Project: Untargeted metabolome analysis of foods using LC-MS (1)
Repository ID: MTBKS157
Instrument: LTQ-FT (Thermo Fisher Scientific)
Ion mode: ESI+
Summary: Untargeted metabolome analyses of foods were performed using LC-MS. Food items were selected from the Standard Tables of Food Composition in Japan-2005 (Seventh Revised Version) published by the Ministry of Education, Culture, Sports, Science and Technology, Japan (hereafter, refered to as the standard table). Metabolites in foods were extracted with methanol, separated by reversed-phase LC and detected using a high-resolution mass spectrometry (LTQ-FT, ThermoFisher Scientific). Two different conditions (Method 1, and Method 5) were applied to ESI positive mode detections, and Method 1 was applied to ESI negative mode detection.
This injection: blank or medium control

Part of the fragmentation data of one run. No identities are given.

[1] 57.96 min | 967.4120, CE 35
strong (>30%): 768.3613 729.1139

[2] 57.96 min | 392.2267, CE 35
strong (>30%): 149.0732
medium (5-30%): 375.2057 374.2241 361.1784 347.0396 343.3099 338.9817 318.2313 289.2990 282.9936 279.7484 271.1947 261.7180 259.8484 206.9172 198.7771 166.8135 165.2040 150.0256 113.0694
weak (<5%): 273.0519 247.1019

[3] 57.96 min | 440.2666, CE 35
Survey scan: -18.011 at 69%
strong (>30%): 423.3575 422.2949 387.0680 360.0308 333.2609 299.3369 295.0145 237.1154
medium (5-30%): 421.2036 410.2534 405.9258 393.8748 391.1044 383.7906 381.1226 377.1331 371.0983 366.1432 360.9362 353.3021 338.4171 327.0961 301.1696 243.1796 221.2291 152.9727 151.0723 149.0450

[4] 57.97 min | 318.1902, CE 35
strong (>30%): 300.8958
medium (5-30%): 299.9240 291.2610 290.1348 286.9670 277.1254 269.2883 265.2236 247.2518 156.8425
weak (<5%): 299.2628 294.8182 283.1641 282.2500 274.9019 242.1067 241.1801 226.9488 218.1459 216.0946 215.1175 183.1220 181.0745 163.0088 161.1619 154.9866 147.1093 99.1133

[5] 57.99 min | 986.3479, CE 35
strong (>30%): 967.9547 865.1190
medium (5-30%): 972.2937 914.3354 853.2928 331.0803
weak (<5%): 565.0525

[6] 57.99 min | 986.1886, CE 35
strong (>30%): 936.8842

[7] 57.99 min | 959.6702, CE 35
strong (>30%): 952.1566 721.9631 592.8825 355.1866

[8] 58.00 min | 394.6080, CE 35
strong (>30%): 377.2720 336.8814
medium (5-30%): 376.2032 269.2929 170.9746

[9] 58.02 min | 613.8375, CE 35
strong (>30%): 596.6418 569.3815 397.3702 311.2269
medium (5-30%): 595.3897 511.4687 324.2327

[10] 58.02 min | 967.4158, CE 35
strong (>30%): 951.0305 949.2243 936.0530 928.3917
medium (5-30%): 939.0623

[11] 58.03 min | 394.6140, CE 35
strong (>30%): 377.1768 376.2632 255.3012
medium (5-30%): 389.4780 350.3407 334.2153 308.2582 307.0596 306.2966 291.0159 289.2618 276.1690 271.3409 262.2728 235.0122 211.1159 205.2123 134.8676 127.9102
weak (<5%): 358.8133

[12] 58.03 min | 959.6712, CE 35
strong (>30%): 918.8930 915.5456 312.2011
medium (5-30%): 941.0444

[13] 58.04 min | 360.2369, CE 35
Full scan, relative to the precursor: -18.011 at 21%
strong (>30%): 341.2705 315.1685 289.2401 254.7460 233.0717 231.1140 165.0004 138.0745
medium (5-30%): 285.9891 175.0643

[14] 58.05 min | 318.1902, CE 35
strong (>30%): 300.7775 269.1966
medium (5-30%): 287.2421 272.7272 266.1487 224.8506 154.9394 114.9910 97.1148
weak (<5%): 283.0176 206.9706 122.9525

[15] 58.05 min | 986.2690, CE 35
strong (>30%): 968.5763 934.3044 770.5878
medium (5-30%): 976.8264 973.4401 970.1904 969.4574 962.8052 958.5825 956.5885 927.6263 890.4077 849.9222 634.5510
weak (<5%): 971.3499 731.5329

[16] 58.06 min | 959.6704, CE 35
strong (>30%): 615.6668 549.6462
medium (5-30%): 684.1690

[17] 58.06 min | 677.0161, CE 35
strong (>30%): 332.6817 324.1798 284.6125

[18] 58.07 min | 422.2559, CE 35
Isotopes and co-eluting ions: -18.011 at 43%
strong (>30%): 404.3168 387.2498 351.3693 310.8413 292.3238 179.2239
medium (5-30%): 405.3634 382.3485 377.1437 369.1904 299.1506 277.1872 251.1040 230.8878 195.1775 167.0100

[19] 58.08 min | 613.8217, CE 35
strong (>30%): 596.4819 595.7933 586.2718 580.8952 566.4106 560.3571 517.5096
medium (5-30%): 461.6945 455.3521 415.0704

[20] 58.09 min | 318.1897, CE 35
strong (>30%): 301.0139 300.3425 269.0006
medium (5-30%): 303.0781 287.0157 272.1517 255.2698 247.0465 237.2854 215.0442 213.1551 207.1237 203.0032 168.8000 165.0878 157.0365 146.9705 143.1563 127.1209 114.9623 109.0986
weak (<5%): 187.0505 154.8249 137.1567 99.0346

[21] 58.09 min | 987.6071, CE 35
strong (>30%): 709.9742
medium (5-30%): 748.1561

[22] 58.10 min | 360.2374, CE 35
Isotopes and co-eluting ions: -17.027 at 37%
strong (>30%): 342.0825 311.0665 293.1451 289.2988 271.2223 265.2634 252.9364 140.9133
medium (5-30%): 346.2561 342.8694 317.1700 302.8165 214.9010 213.2629 197.1567 138.8810 126.9916

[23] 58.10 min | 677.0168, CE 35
strong (>30%): 541.5125 413.0641 277.3019
medium (5-30%): 660.0895

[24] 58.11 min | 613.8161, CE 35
strong (>30%): 595.0658 573.2240 550.6012 523.2359 260.9130
medium (5-30%): 255.8650

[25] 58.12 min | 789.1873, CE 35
strong (>30%): 771.6169 748.4860 736.2375 503.5457

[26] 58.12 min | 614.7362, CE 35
strong (>30%): 597.2321 596.4971 524.1642 394.1031 371.3008 365.0593 353.2204 246.1393

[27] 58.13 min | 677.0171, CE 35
strong (>30%): 656.2619 401.3947

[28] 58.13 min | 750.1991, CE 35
strong (>30%): 729.1346 721.0675 714.1363 703.9565 619.5280
medium (5-30%): 591.4469 400.0325

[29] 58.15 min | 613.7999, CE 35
strong (>30%): 596.2833 417.9860 315.9691

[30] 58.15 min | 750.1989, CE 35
strong (>30%): 581.1068 407.2472
medium (5-30%): 541.2393 493.0271

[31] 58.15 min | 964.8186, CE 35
strong (>30%): 927.9589 918.5971 884.4402 859.4129
medium (5-30%): 946.4404 907.0500 725.9376

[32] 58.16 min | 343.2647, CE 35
strong (>30%): 325.3403
medium (5-30%): 326.2829 302.1020 296.0557 199.2426
weak (<5%): 294.2495 293.1449 284.9608 272.8434 235.1834 223.2718 211.2195 196.2230 179.0472 175.1533 171.1944

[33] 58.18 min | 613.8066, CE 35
strong (>30%): 597.3566 545.8674
medium (5-30%): 563.2704

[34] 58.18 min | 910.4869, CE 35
strong (>30%): 868.3203 656.4080
medium (5-30%): 790.0741

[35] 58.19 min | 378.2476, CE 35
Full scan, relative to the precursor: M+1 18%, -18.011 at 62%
strong (>30%): 361.0359 360.0587 346.9464 343.1191
medium (5-30%): 373.2978 341.9229 341.1908 339.9991 333.3421 329.2343 310.9398 294.9972 291.0538 270.0871 255.1115 251.1033 243.1281 239.0698 220.0673 216.7991 196.9757 187.1670 160.9247 154.8608 141.1679
weak (<5%): 289.2606

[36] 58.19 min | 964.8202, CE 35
strong (>30%): 848.5267

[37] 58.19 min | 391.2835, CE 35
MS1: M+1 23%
strong (>30%): 375.0089 357.3133 329.1618 279.9276 245.0800 216.8769 148.9272
medium (5-30%): 351.1481 306.0060 213.1715 207.1348 188.9382 183.0947 170.9310

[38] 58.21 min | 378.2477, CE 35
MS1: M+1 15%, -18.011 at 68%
strong (>30%): 361.3265 360.4285
medium (5-30%): 369.1099 343.3663 341.1294 340.0602 315.0244 293.1860 273.2149 239.9998 238.8380 213.1619 204.9714 203.1182 193.0894 191.0993 169.0336 159.1707 144.8266 133.0500 127.0323 125.0544 112.9365
weak (<5%): 359.3094 334.1378 320.0092 141.9670 139.0604

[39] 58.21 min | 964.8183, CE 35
strong (>30%): 904.1020 605.6992

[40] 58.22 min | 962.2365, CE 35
strong (>30%): 937.5187 920.8228 666.3433

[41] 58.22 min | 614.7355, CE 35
strong (>30%): 597.4261 596.4362 587.8629 208.0535

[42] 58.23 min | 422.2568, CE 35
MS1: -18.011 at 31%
strong (>30%): 405.4072 387.0316 373.1360 359.3513 355.1103 337.2094 333.2447 309.3589
medium (5-30%): 390.7642 380.9734 377.4469 369.3069 362.2993 361.3542 346.9639 280.0869 269.2684 263.2107 256.7675 233.2781 155.0934 153.0152

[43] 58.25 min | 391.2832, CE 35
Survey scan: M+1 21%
strong (>30%): 356.8070 342.9957 231.1845 167.8867 167.0107 148.9530 127.0971
medium (5-30%): 375.3849 355.3570 347.2225 334.2898 307.3053 280.0291 278.8638 261.8822 261.2462 239.2428 192.9881 173.0694 159.8598 150.1103 147.1272 113.0591

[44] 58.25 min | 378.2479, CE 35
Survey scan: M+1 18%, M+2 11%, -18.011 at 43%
strong (>30%): 361.1591 360.1783 346.9774 311.1022 308.2659 307.2491 288.8515 249.1816
medium (5-30%): 346.2081 343.0576 336.1492 335.2701 329.3347 302.9365 284.7946 259.0550 247.2048 240.9500 211.1653 207.0128 181.1906 174.9473 162.9985 155.1618 147.1466 143.0154 138.8416 125.0421

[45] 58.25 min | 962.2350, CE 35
strong (>30%): 927.9464 770.2914 676.8605 548.8592
medium (5-30%): 947.0610 931.6157

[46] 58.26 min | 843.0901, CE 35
strong (>30%): 834.5966
medium (5-30%): 816.9809

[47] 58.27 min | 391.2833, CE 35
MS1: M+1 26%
strong (>30%): 286.9351 279.8996 259.8143 150.0298 148.9527
medium (5-30%): 375.1404 357.3287 343.1433 329.1291 315.3522 309.3778 278.9875 249.0090 217.2423 205.1539 186.1561 175.1509 167.9517 166.8099 136.9758 122.0301

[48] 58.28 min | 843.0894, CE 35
strong (>30%): 815.6022 561.8188
medium (5-30%): 788.5073 301.5259

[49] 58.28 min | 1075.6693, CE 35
strong (>30%): 1016.5225 659.6156 297.6664

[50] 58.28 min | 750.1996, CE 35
strong (>30%): 732.3867 714.3527 590.0361 556.4672
medium (5-30%): 401.2737

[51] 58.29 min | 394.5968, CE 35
strong (>30%): 377.2829 376.2408 363.0206 319.1602
medium (5-30%): 359.0366 354.2099 299.1620 273.2718 270.1260 257.1842 206.9634 156.9411
weak (<5%): 349.2122 335.3153 317.3806 195.1147
